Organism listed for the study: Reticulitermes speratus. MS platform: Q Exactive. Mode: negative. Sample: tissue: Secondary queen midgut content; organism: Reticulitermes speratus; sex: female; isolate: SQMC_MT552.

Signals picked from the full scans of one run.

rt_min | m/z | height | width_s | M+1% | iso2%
18.55 | 342.0073 | 1.4e4 | 79 | - | -
18.57 | 490.8078 | 3.0e4 | 106 | - | -
18.57 | 608.8102 | 2.5e4 | 106 | - | -
18.57 | 482.7911 | 2.4e4 | 57 | - | -
18.57 | 268.8740 | 2.1e4 | 38 | - | -
18.57 | 396.8375 | 2.1e4 | 22 | - | -
18.57 | 552.7770 | 1.8e4 | 12 | - | -
18.57 | 342.8359 | 1.8e4 | 34 | - | -
18.57 | 232.9145 | 1.8e4 | 122 | - | -
18.57 | 332.8606 | 1.7e4 | 23 | - | -
18.57 | 328.8292 | 1.6e4 | 36 | - | -
18.57 | 241.8825 | 1.5e4 | 47 | - | -
18.57 | 430.8510 | 1.4e4 | 25 | - | -
18.57 | 342.8245 | 1.4e4 | 37 | - | -
18.61 | 460.8566 | 1.6e4 | 19 | - | -
18.61 | 519.8307 | 1.6e4 | 12 | - | -
18.61 | 234.9123 | 1.5e4 | 159 | - | -
18.61 | 294.8855 | 1.5e4 | 36 | - | -
18.61 | 327.8877 | 1.4e4 | 29 | - | -
18.64 | 453.8578 | 2.3e4 | 76 | - | -
18.64 | 439.8152 | 2.1e4 | 37 | - | -
18.64 | 572.7897 | 1.7e4 | 21 | - | -
18.64 | 566.7722 | 1.6e4 | 41 | - | -
18.64 | 492.8556 | 1.6e4 | 51 | - | -
18.64 | 412.8521 | 1.4e4 | 11 | - | -
18.68 | 539.8234 | 2.9e4 | 10 | - | -
18.68 | 446.9056 | 2.1e4 | 113 | - | -
18.68 | 443.8653 | 2.0e4 | 34 | - | -
18.68 | 297.1530 | 2.0e4 | 26 | - | -
18.68 | 383.8800 | 1.9e4 | 28 | - | -
18.68 | 505.8334 | 1.7e4 | 21 | - | -
18.68 | 337.9523 | 1.6e4 | 24 | - | -
18.71 | 469.8652 | 1.9e4 | 86 | - | -
18.73 | 459.8752 | 2.4e4 | 65 | - | -
18.73 | 469.8305 | 1.8e4 | 41 | - | -
18.73 | 447.8653 | 1.4e4 | 18 | - | -
18.76 | 703.2633 | 1.4e4 | 26 | - | -
18.78 | 366.9049 | 1.9e4 | 18 | - | -
18.78 | 502.8573 | 1.9e4 | 46 | - | -
18.78 | 294.9543 | 1.7e4 | 22 | - | -
18.78 | 280.9083 | 1.4e4 | 10 | - | -
18.78 | 267.8480 | 1.4e4 | 123 | - | -
18.81 | 602.7932 | 2.5e4 | 11 | - | -
18.81 | 573.7885 | 2.2e4 | 100 | - | -
18.83 | 558.7951 | 1.8e4 | 58 | - | -
18.83 | 440.8410 | 1.8e4 | 26 | - | -
18.83 | 405.8495 | 1.7e4 | 65 | - | -
18.83 | 357.0611 | 1.6e4 | 101 | - | -
18.83 | 462.8048 | 1.5e4 | 33 | - | -
18.86 | 430.8853 | 2.0e4 | 118 | - | -
18.86 | 486.7873 | 1.8e4 | 51 | - | -
18.86 | 334.8796 | 1.7e4 | 41 | - | -
18.86 | 296.9132 | 1.5e4 | 51 | - | -
18.86 | 492.8219 | 1.5e4 | 11 | - | -
18.86 | 407.8262 | 1.5e4 | 10 | - | -
18.86 | 464.8218 | 1.5e4 | 16 | - | -
18.86 | 520.8316 | 1.4e4 | 43 | - | -
18.89 | 660.7090 | 2.4e4 | 53 | - | -
18.89 | 366.9111 | 2.1e4 | 34 | - | -
18.89 | 370.9313 | 1.8e4 | 46 | - | -
18.89 | 400.8355 | 1.8e4 | 28 | - | -
18.89 | 421.8416 | 1.7e4 | 49 | - | -
18.89 | 495.8435 | 1.4e4 | 25 | - | -
18.92 | 530.8663 | 2.1e4 | 56 | - | -
18.92 | 283.9294 | 1.7e4 | 101 | - | -
18.92 | 254.9395 | 1.5e4 | 107 | - | -
18.95 | 426.8378 | 2.6e4 | 45 | - | -
18.95 | 440.7916 | 1.8e4 | 29 | - | -
18.95 | 457.1194 | 1.7e4 | 33 | - | -
18.95 | 411.8816 | 1.4e4 | 25 | - | -
19.04 | 511.8179 | 2.0e4 | 26 | - | -
19.04 | 264.8826 | 1.6e4 | 34 | - | -
19.04 | 379.8667 | 1.5e4 | 8 | - | -
19.04 | 457.8622 | 1.4e4 | 41 | - | -
19.06 | 361.9708 | 1.8e4 | 141 | - | -
19.06 | 491.1896 | 1.5e4 | 8 | - | -
19.09 | 426.9083 | 2.0e4 | 121 | - | -
19.12 | 602.7920 | 2.0e4 | 13 | - | -
19.12 | 378.8450 | 1.9e4 | 75 | - | -
19.12 | 339.8382 | 1.8e4 | 62 | - | -
19.12 | 405.8641 | 1.4e4 | 28 | - | -
19.14 | 321.8892 | 2.1e4 | 74 | - | -
19.14 | 311.8517 | 2.1e4 | 71 | - | -
19.17 | 417.8549 | 2.1e4 | 101 | - | -
19.17 | 384.0545 | 1.8e4 | 65 | - | -
19.17 | 369.9218 | 1.4e4 | 12 | - | -
19.20 | 294.8853 | 1.8e4 | 53 | - | -
19.20 | 434.8935 | 1.8e4 | 16 | - | -
19.20 | 452.8460 | 1.4e4 | 62 | - | -
19.20 | 348.9283 | 1.4e4 | 33 | - | -
19.23 | 455.7869 | 1.5e4 | 15 | - | -
19.25 | 324.9240 | 2.2e4 | 17 | - | -
19.25 | 341.8801 | 1.9e4 | 12 | - | -
19.25 | 300.9020 | 1.6e4 | 108 | - | -
19.25 | 698.9103 | 1.5e4 | 13 | - | -
19.25 | 414.9119 | 1.4e4 | 19 | - | -
19.28 | 408.8431 | 1.8e4 | 32 | - | -
19.28 | 243.8798 | 1.4e4 | 93 | - | -
19.31 | 515.8515 | 1.9e4 | 19 | - | -
19.31 | 620.7657 | 1.5e4 | 10 | - | -
19.31 | 562.8125 | 1.4e4 | 13 | - | -
19.31 | 438.8936 | 1.4e4 | 14 | - | -
19.31 | 521.8450 | 1.4e4 | 14 | - | -
19.31 | 424.9105 | 1.4e4 | 43 | - | -
19.34 | 546.8392 | 2.0e4 | 25 | - | -
19.34 | 495.8442 | 1.8e4 | 41 | - | -
19.34 | 362.8648 | 1.6e4 | 40 | - | -
19.34 | 547.1539 | 1.5e4 | 19 | - | -
19.34 | 371.0048 | 1.5e4 | 35 | - | -
19.37 | 465.8197 | 2.3e4 | 44 | - | -
19.37 | 488.8787 | 1.7e4 | 141 | - | -
19.37 | 440.8402 | 1.6e4 | 16 | - | -
19.37 | 370.9314 | 1.4e4 | 48 | - | -
19.39 | 307.9370 | 2.2e4 | 31 | - | -
19.42 | 342.0074 | 1.8e4 | 23 | - | -
19.42 | 475.8108 | 1.8e4 | 66 | - | -
19.42 | 280.9081 | 1.7e4 | 24 | - | -
19.42 | 438.9183 | 1.7e4 | 39 | - | -
19.42 | 334.8795 | 1.6e4 | 20 | - | -
19.42 | 425.8632 | 1.4e4 | 9 | - | -
19.45 | 521.2139 | 2.1e4 | 50 | - | -
19.45 | 575.7882 | 1.6e4 | 19 | - | -
19.45 | 374.8955 | 1.6e4 | 11 | - | -
19.45 | 385.8450 | 1.4e4 | 25 | - | -
19.45 | 343.8935 | 1.4e4 | 25 | - | -
19.48 | 476.8308 | 2.0e4 | 127 | - | -
19.48 | 345.8928 | 1.7e4 | 45 | - | -
19.52 | 404.8665 | 1.4e4 | 30 | - | -
19.52 | 396.8732 | 1.4e4 | 14 | - | -
19.54 | 236.9294 | 2.8e4 | 19 | - | -
19.54 | 473.8376 | 2.1e4 | 36 | - | -
19.54 | 277.8768 | 1.8e4 | 99 | - | -
19.54 | 348.8699 | 1.7e4 | 105 | - | -
19.54 | 257.9132 | 1.7e4 | 97 | - | -
19.54 | 451.8663 | 1.6e4 | 23 | - | -
19.58 | 437.8474 | 3.0e4 | 38 | - | -
19.58 | 502.8575 | 2.2e4 | 57 | - | -
19.58 | 268.9725 | 1.9e4 | 33 | - | -
19.58 | 698.9112 | 1.5e4 | 17 | - | -
19.58 | 449.8632 | 1.5e4 | 13 | - | -
19.58 | 467.8186 | 1.4e4 | 39 | - | -
19.61 | 458.8613 | 2.9e4 | 103 | - | -
19.61 | 237.9301 | 1.6e4 | 70 | - | -
19.64 | 521.8094 | 2.2e4 | 110 | - | -
19.64 | 508.7787 | 1.4e4 | 31 | - | -
19.64 | 492.8214 | 1.4e4 | 15 | - | -
19.67 | 257.9596 | 2.5e4 | 77 | - | -
19.67 | 440.7917 | 1.8e4 | 49 | - | -
19.67 | 414.8609 | 1.8e4 | 16 | - | -
19.67 | 221.8421 | 1.7e4 | 87 | - | -
19.67 | 313.2387 | 1.5e4 | 56 | - | -
19.70 | 421.8419 | 1.8e4 | 27 | - | -
19.70 | 377.9379 | 1.6e4 | 64 | - | -
19.74 | 396.8908 | 3.0e4 | 45 | - | -
19.74 | 491.8240 | 1.7e4 | 23 | - | -
19.77 | 511.8173 | 1.6e4 | 14 | - | -
19.77 | 453.8577 | 1.5e4 | 16 | - | -
19.81 | 368.8894 | 1.5e4 | 14 | - | -
19.84 | 374.8464 | 2.1e4 | 117 | - | -
19.87 | 434.8932 | 1.9e4 | 41 | - | -
19.87 | 425.8630 | 1.7e4 | 18 | - | -
19.87 | 334.9514 | 1.7e4 | 72 | - | -
19.87 | 376.8911 | 1.7e4 | 50 | - | -
19.87 | 552.7790 | 1.6e4 | 10 | - | -
19.87 | 384.0541 | 1.5e4 | 31 | - | -
19.87 | 306.9091 | 1.4e4 | 37 | - | -
19.92 | 451.8433 | 1.6e4 | 41 | - | -
19.92 | 464.8220 | 1.5e4 | 17 | - | -
19.94 | 416.8800 | 1.7e4 | 59 | - | -
19.94 | 515.8533 | 1.5e4 | 25 | - | -
19.94 | 389.8744 | 1.4e4 | 22 | - | -
19.97 | 312.8555 | 1.6e4 | 113 | - | -
19.97 | 341.8803 | 1.6e4 | 69 | - | -
19.97 | 271.9216 | 1.4e4 | 37 | - | -
20.00 | 353.8560 | 2.2e4 | 13 | - | -
20.00 | 385.8448 | 1.4e4 | 21 | - | -
20.00 | 455.7870 | 1.3e4 | 49 | - | -
20.03 | 601.7942 | 2.1e4 | 64 | - | -
20.03 | 386.8945 | 1.6e4 | 110 | - | -
20.07 | 308.9068 | 1.5e4 | 82 | - | -
20.07 | 337.9525 | 1.5e4 | 35 | - | -
20.07 | 475.8110 | 1.4e4 | 65 | - | -
20.10 | 585.8198 | 1.9e4 | 65 | - | -
20.10 | 408.8436 | 1.7e4 | 59 | - | -
20.13 | 446.9054 | 2.3e4 | 70 | - | -
20.13 | 271.9708 | 1.4e4 | 128 | - | -
20.13 | 374.9244 | 1.4e4 | 53 | - | -
20.16 | 485.8395 | 2.1e4 | 165 | - | -
20.16 | 408.8603 | 2.0e4 | 61 | - | -
20.16 | 463.8525 | 1.6e4 | 17 | - | -
20.16 | 247.8902 | 1.4e4 | 32 | - | -
20.16 | 540.8013 | 1.4e4 | 14 | - | -
20.18 | 586.8192 | 2.2e4 | 104 | - | -
20.18 | 277.1445 | 2.0e4 | 51 | - | -
20.18 | 414.8771 | 1.8e4 | 49 | - | -
20.18 | 624.7832 | 1.6e4 | 34 | - | -
20.18 | 703.2620 | 1.5e4 | 9 | - | -
20.21 | 326.8300 | 3.4e4 | 7 | - | -
20.21 | 350.9117 | 3.1e4 | 8 | - | -
20.21 | 482.7900 | 3.0e4 | 7 | - | -
20.21 | 408.8229 | 2.7e4 | 14 | - | -
20.21 | 484.7908 | 2.4e4 | 14 | - | -
20.21 | 366.9111 | 2.3e4 | 16 | - | -
20.21 | 566.7718 | 2.2e4 | 82 | - | -
20.21 | 424.8326 | 2.1e4 | 29 | - | -
20.21 | 321.8892 | 2.0e4 | 26 | - | -
20.21 | 476.8479 | 1.9e4 | 31 | - | -
20.21 | 634.7603 | 1.9e4 | 36 | - | -
20.21 | 469.8309 | 1.6e4 | 47 | - | -
20.21 | 316.8751 | 1.5e4 | 33 | - | -
20.21 | 256.9206 | 1.4e4 | 9 | - | -
20.24 | 459.8050 | 2.2e4 | 31 | - | -
20.24 | 405.8639 | 1.7e4 | 51 | - | -
20.24 | 273.8932 | 1.5e4 | 12 | - | -
20.24 | 589.7619 | 1.5e4 | 13 | - | -
20.24 | 374.8960 | 1.4e4 | 25 | - | -
20.24 | 555.7965 | 1.4e4 | 8 | - | -
20.27 | 304.9390 | 3.1e4 | 44 | - | -
20.27 | 420.8918 | 1.6e4 | 58 | - | -
20.27 | 414.9121 | 1.6e4 | 45 | - | -
20.29 | 369.8605 | 2.9e4 | 327 | - | -
20.29 | 405.8486 | 1.5e4 | 28 | - | -
20.29 | 404.8664 | 1.4e4 | 25 | - | -
20.32 | 438.9180 | 1.7e4 | 70 | - | -
20.32 | 411.8817 | 1.5e4 | 16 | - | -
20.32 | 351.9417 | 1.5e4 | 24 | - | -
20.36 | 434.8715 | 2.0e4 | 88 | - | -
20.36 | 425.8636 | 1.5e4 | 36 | - | -
20.39 | 306.9087 | 2.1e4 | 19 | - | -
20.39 | 491.8244 | 1.7e4 | 26 | - | -
20.39 | 462.8055 | 1.4e4 | 36 | - | -
20.43 | 511.8181 | 1.7e4 | 13 | - | -
20.48 | 473.8378 | 1.9e4 | 54 | - | -
20.48 | 323.9099 | 1.6e4 | 145 | - | -
20.48 | 442.8826 | 1.6e4 | 71 | - | -
20.48 | 521.8450 | 1.5e4 | 10 | - | -
20.48 | 407.8258 | 1.4e4 | 26 | - | -
20.50 | 346.8731 | 1.4e4 | 14 | - | -
20.53 | 488.8785 | 1.7e4 | 90 | - | -
20.53 | 343.1243 | 1.4e4 | 14 | - | -
20.53 | 434.8932 | 1.4e4 | 75 | - | -
20.56 | 466.3298 | 1.6e4 | 10 | - | -
20.56 | 386.8945 | 1.5e4 | 55 | - | -
20.59 | 572.7907 | 1.9e4 | 37 | - | -
20.59 | 371.1473 | 1.5e4 | 47 | - | -
20.59 | 346.9245 | 1.5e4 | 16 | - | -
20.62 | 536.8052 | 2.1e4 | 47 | - | -
20.62 | 558.7953 | 2.0e4 | 71 | - | -
20.62 | 257.9132 | 1.6e4 | 51 | - | -
20.62 | 703.2623 | 1.6e4 | 85 | - | -
20.62 | 431.8915 | 1.4e4 | 63 | - | -
20.66 | 430.8857 | 1.7e4 | 48 | - | -
20.66 | 566.7724 | 1.6e4 | 95 | - | -
20.66 | 363.9044 | 1.5e4 | 61 | - | -
20.66 | 515.8526 | 1.5e4 | 26 | - | -
20.66 | 248.8873 | 1.5e4 | 76 | - | -
20.66 | 401.8822 | 1.4e4 | 29 | - | -
20.69 | 289.9371 | 2.5e4 | 14 | - | -
20.69 | 281.8540 | 1.5e4 | 61 | - | -
20.73 | 296.9975 | 2.0e4 | 219 | - | -
20.73 | 283.9293 | 1.8e4 | 45 | - | -
20.76 | 376.8909 | 2.0e4 | 29 | - | -
20.76 | 361.9708 | 1.8e4 | 16 | - | -
20.76 | 301.9341 | 1.5e4 | 38 | - | -
20.76 | 241.8919 | 1.5e4 | 76 | - | -
20.76 | 453.8585 | 1.4e4 | 12 | - | -
20.79 | 439.8147 | 1.6e4 | 101 | - | -
20.79 | 429.8771 | 1.4e4 | 17 | - | -
20.79 | 264.0300 | 1.4e4 | 21 | - | -
20.83 | 343.0451 | 2.0e4 | 55 | - | -
20.83 | 256.9368 | 1.8e4 | 92 | - | -
20.89 | 585.8199 | 1.7e4 | 34 | - | -
20.92 | 546.8402 | 2.3e4 | 44 | - | -
20.92 | 421.8415 | 2.0e4 | 62 | - | -
20.92 | 437.9897 | 1.5e4 | 33 | - | -
20.95 | 254.9395 | 1.6e4 | 29 | - | -
20.95 | 366.8872 | 1.4e4 | 26 | - | -
20.98 | 299.2591 | 2.6e4 | 17 | - | -
20.98 | 447.9231 | 1.8e4 | 82 | - | -
20.98 | 368.8896 | 1.6e4 | 36 | - | -
21.02 | 469.8654 | 1.6e4 | 40 | - | -
21.02 | 562.8132 | 1.6e4 | 29 | - | -
21.04 | 350.9125 | 1.5e4 | 43 | - | -
21.04 | 414.9118 | 1.4e4 | 24 | - | -
21.04 | 491.8249 | 1.4e4 | 22 | - | -
21.07 | 530.8661 | 1.8e4 | 90 | - | -
21.09 | 414.8776 | 1.7e4 | 23 | - | -
21.09 | 264.8732 | 1.4e4 | 28 | - | -
21.11 | 560.3353 | 3.0e4 | 16 | - | -
21.11 | 295.0434 | 1.7e4 | 311 | - | -
21.11 | 515.8518 | 1.6e4 | 19 | - | -
21.14 | 400.8358 | 1.8e4 | 214 | - | -
21.17 | 521.8454 | 1.9e4 | 28 | - | -
21.17 | 486.7876 | 1.4e4 | 18 | - | -
21.20 | 601.7939 | 1.6e4 | 53 | - | -
21.20 | 408.8232 | 1.5e4 | 36 | - | -
21.20 | 357.0613 | 1.4e4 | 15 | - | -
21.23 | 542.8220 | 2.1e4 | 158 | - | -
21.23 | 573.7895 | 1.7e4 | 39 | - | -
21.23 | 334.9512 | 1.7e4 | 59 | - | -
21.26 | 340.9164 | 1.5e4 | 45 | - | -
21.29 | 340.9071 | 1.9e4 | 116 | - | -
21.32 | 308.9068 | 1.6e4 | 142 | - | -
21.32 | 349.9061 | 1.4e4 | 18 | - | -
21.34 | 411.8386 | 1.7e4 | 28 | - | -
21.34 | 374.8956 | 1.7e4 | 35 | - | -
21.37 | 445.8321 | 1.9e4 | 145 | - | -
21.37 | 315.0500 | 1.7e4 | 12 | - | -
21.37 | 465.8195 | 1.7e4 | 55 | - | -
21.39 | 634.4089 | 2.9e4 | 26 | - | -
21.39 | 442.1659 | 2.8e4 | 14 | - | -
21.42 | 510.1528 | 1.9e4 | 7 | - | -
21.42 | 517.1714 | 1.7e4 | 10 | - | -
21.45 | 355.1581 | 1.8e4 | 9 | - | -
21.45 | 230.9859 | 1.4e4 | 23 | - | -
21.48 | 366.9052 | 2.9e4 | 77 | - | -
21.48 | 343.1243 | 1.6e4 | 250 | - | -
21.48 | 351.8681 | 1.5e4 | 22 | - | -
21.51 | 421.8421 | 1.5e4 | 16 | - | -
21.54 | 488.8789 | 1.8e4 | 21 | - | -
21.54 | 369.9218 | 1.8e4 | 100 | - | -
21.54 | 555.7980 | 1.4e4 | 8 | - | -
21.54 | 401.8819 | 1.4e4 | 13 | - | -
21.57 | 344.8770 | 2.6e4 | 13 | - | -
21.57 | 306.9189 | 1.6e4 | 61 | - | -
21.57 | 233.9928 | 1.5e4 | 33 | - | -
21.60 | 446.8323 | 2.2e4 | 23 | - | -
21.60 | 524.7748 | 1.4e4 | 19 | - | -
21.62 | 468.8173 | 1.4e4 | 30 | - | -
21.65 | 511.8182 | 1.7e4 | 36 | - | -
21.67 | 386.8417 | 3.5e4 | 6 | - | -
21.67 | 340.8356 | 3.3e4 | 12 | - | -
21.67 | 556.7953 | 3.1e4 | 16 | - | -
21.67 | 408.8231 | 2.6e4 | 11 | - | -
21.67 | 589.7616 | 2.3e4 | 16 | - | -
21.67 | 602.7930 | 2.1e4 | 18 | - | -
21.67 | 624.7840 | 2.1e4 | 18 | - | -
21.67 | 586.8186 | 2.1e4 | 29 | - | -
21.67 | 601.7941 | 1.9e4 | 38 | - | -
21.67 | 417.8550 | 1.8e4 | 26 | - | -
21.67 | 498.7845 | 1.8e4 | 18 | - | -
21.67 | 339.8384 | 1.7e4 | 45 | - | -
21.67 | 473.8372 | 1.7e4 | 33 | - | -
21.67 | 492.8550 | 1.4e4 | 26 | - | -
21.70 | 475.8496 | 2.2e4 | 39 | - | -
21.70 | 256.9369 | 1.5e4 | 16 | - | -
21.72 | 660.7094 | 1.9e4 | 44 | - | -
21.72 | 433.3320 | 1.8e4 | 14 | - | -
21.72 | 453.8571 | 1.5e4 | 33 | - | -
21.75 | 475.8109 | 1.9e4 | 96 | - | -
21.78 | 452.8461 | 1.7e4 | 40 | - | -
21.78 | 351.9417 | 1.6e4 | 19 | - | -
21.78 | 297.8272 | 1.5e4 | 33 | - | -
21.81 | 379.8661 | 1.6e4 | 73 | - | -
21.81 | 495.8437 | 1.5e4 | 38 | - | -
21.84 | 277.1445 | 1.6e4 | 105 | - | -
21.87 | 332.8610 | 1.5e4 | 28 | - | -
21.89 | 469.8668 | 2.0e4 | 20 | - | -
21.92 | 355.1011 | 2.2e4 | 22 | - | -
21.92 | 434.1649 | 1.4e4 | 47 | - | -
21.95 | 315.0502 | 1.9e4 | 27 | - | -
21.98 | 575.7887 | 1.4e4 | 17 | - | -
22.01 | 357.0612 | 1.5e4 | 133 | - | -
22.01 | 450.8667 | 1.4e4 | 25 | - | -
22.01 | 348.9286 | 1.4e4 | 62 | - | -
22.03 | 371.0044 | 1.6e4 | 59 | - | -
22.03 | 480.9902 | 1.5e4 | 57 | - | -
22.06 | 385.8336 | 1.8e4 | 95 | - | -
22.06 | 267.8480 | 1.6e4 | 14 | - | -
22.09 | 703.2622 | 1.8e4 | 42 | - | -
22.09 | 268.0072 | 1.5e4 | 39 | - | -
22.14 | 472.1751 | 1.6e4 | 6 | - | -
22.14 | 400.1470 | 1.4e4 | 6 | - | -
22.17 | 281.2486 | 2.3e4 | 6 | - | -
22.17 | 429.1788 | 2.3e4 | 11 | - | -
22.17 | 221.8420 | 1.6e4 | 70 | - | -
22.17 | 311.8517 | 1.4e4 | 36 | - | -
22.20 | 468.1811 | 1.6e4 | 11 | - | -
22.20 | 346.8731 | 1.5e4 | 68 | - | -
22.25 | 408.8603 | 2.1e4 | 72 | - | -
22.28 | 520.8313 | 1.4e4 | 24 | - | -
22.30 | 348.9843 | 2.3e4 | 40 | - | -
22.30 | 556.7956 | 1.9e4 | 28 | - | -
22.30 | 562.8139 | 1.7e4 | 10 | - | -
22.30 | 495.8446 | 1.7e4 | 15 | - | -
22.30 | 573.7896 | 1.6e4 | 48 | - | -
22.30 | 491.2625 | 1.4e4 | 33 | - | -
22.30 | 385.8953 | 1.4e4 | 12 | - | -
22.37 | 502.8584 | 1.7e4 | 174 | - | -
22.37 | 342.8544 | 1.7e4 | 75 | - | -
22.37 | 376.8912 | 1.7e4 | 55 | - | -
22.37 | 371.1471 | 1.4e4 | 15 | - | -
22.37 | 425.8635 | 1.4e4 | 71 | - | -
22.41 | 350.9129 | 1.6e4 | 13 | - | -
22.41 | 485.8398 | 1.6e4 | 74 | - | -
22.44 | 424.9107 | 1.8e4 | 25 | - | -
22.44 | 468.8171 | 1.8e4 | 73 | - | -
22.44 | 473.8373 | 1.7e4 | 70 | - | -
22.44 | 243.8798 | 1.6e4 | 115 | - | -
22.44 | 453.8574 | 1.4e4 | 18 | - | -
